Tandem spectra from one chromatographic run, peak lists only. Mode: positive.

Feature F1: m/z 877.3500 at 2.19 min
strong (>30%): 493.2808
medium (5-30%): 494.2847 265.0867 155.1200
weak (<5%): 734.2911 652.1320 495.2936 466.8544 464.2641 251.0731 229.2057 224.0582 214.1936 196.0618 194.0486 166.0523 119.0502 98.0977

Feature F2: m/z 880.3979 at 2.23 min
strong (>30%): 494.2839 493.2808
medium (5-30%): 464.2544 265.0858 251.0701 229.2022 155.1179
weak (<5%): 495.2851 476.2541 450.2381 322.1434 266.0890 214.1912 212.1757 129.1388 119.0507 100.0761 98.0968

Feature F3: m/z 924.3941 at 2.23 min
strong (>30%): 494.2840 493.2806
medium (5-30%): 265.0857 251.0703 155.1180 98.0969
weak (<5%): 495.2959 493.1796 476.2639 465.2672 464.2560 450.2385 322.1490 266.0934 229.2026 214.1943 166.0520 119.0505

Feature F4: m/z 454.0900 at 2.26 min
strong (>30%): 239.0888
medium (5-30%): 454.0945 435.3322 259.0423 240.0925 213.0371 209.1650 191.0551 169.0471
weak (<5%): 436.3451 322.2530 246.0395 239.0547 231.0509 214.0421 147.0460 114.0928 85.0294

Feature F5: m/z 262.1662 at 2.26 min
strong (>30%): 84.9603
medium (5-30%): 158.0819 155.1179 129.1402 120.9811 112.1136 102.9707
weak (<5%): 246.0788 245.1206 161.0623 161.0249 155.0714 135.0820 134.0735 133.0297 123.1181 84.0818 81.0712

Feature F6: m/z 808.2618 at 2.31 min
strong (>30%): 224.0553 194.0448 166.0499
medium (5-30%): 242.0658 226.0713 225.0634 196.0607 195.0496 167.0535
weak (<5%): 243.0692 227.0746 224.0349 208.0602 197.0668 181.0372 138.0567 123.0457 85.0290

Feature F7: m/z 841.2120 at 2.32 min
strong (>30%): 454.0956 379.0872 231.0476 213.0369
medium (5-30%): 455.0983 410.1051 380.0912 259.0421 249.9836 191.0557 186.0494 185.0421 169.0471 166.0501 157.0494 128.0461 113.0214 96.0188

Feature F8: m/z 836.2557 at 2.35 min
strong (>30%): 224.0552 194.0447 166.0499
medium (5-30%): 242.0656 226.0710 225.0587 196.0604 195.0498 167.0534
weak (<5%): 447.3469 227.0738 208.0602 197.0632 181.0368 138.0549 123.0441 122.0603 95.0495

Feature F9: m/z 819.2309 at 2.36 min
strong (>30%): 166.0499
medium (5-30%): 226.0712 224.0553 196.0605 194.0448 167.0534
weak (<5%): 447.3471 242.0658 225.0590 208.0607 195.0509 181.0370 138.0550 123.0443 122.0602 110.0605 95.0496 85.0290

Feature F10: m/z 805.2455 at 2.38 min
strong (>30%): 196.0604 194.0448 166.0499
medium (5-30%): 226.0709 224.0552 181.0370 167.0534
weak (<5%): 225.0617 212.0551 208.0603 197.0639 195.0501 153.0546 138.0546 137.0474 123.0442 122.0602 110.0605

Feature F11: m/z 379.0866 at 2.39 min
strong (>30%): 169.0473 157.0473 141.0522 127.0369 125.0210 113.0213 97.0265 96.0187 95.0108
medium (5-30%): 379.0893 216.0303 186.0525 185.0445 151.0387 139.0384 128.0448 114.0303 83.0110

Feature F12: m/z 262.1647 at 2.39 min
strong (>30%): 84.9603
medium (5-30%): 120.9810 102.9706
weak (<5%): 246.0798 245.1206 217.1254 203.1098 202.1103 158.0832 155.0720 145.0514 143.0956 138.9926 123.1185 120.9734 116.0541 102.0926 81.0712

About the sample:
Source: Zea mays
Mass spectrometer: Q-Exactive
Sample: health: infected; method: Q-Exactive LC-MS/MS
Study: 3D-Maize I
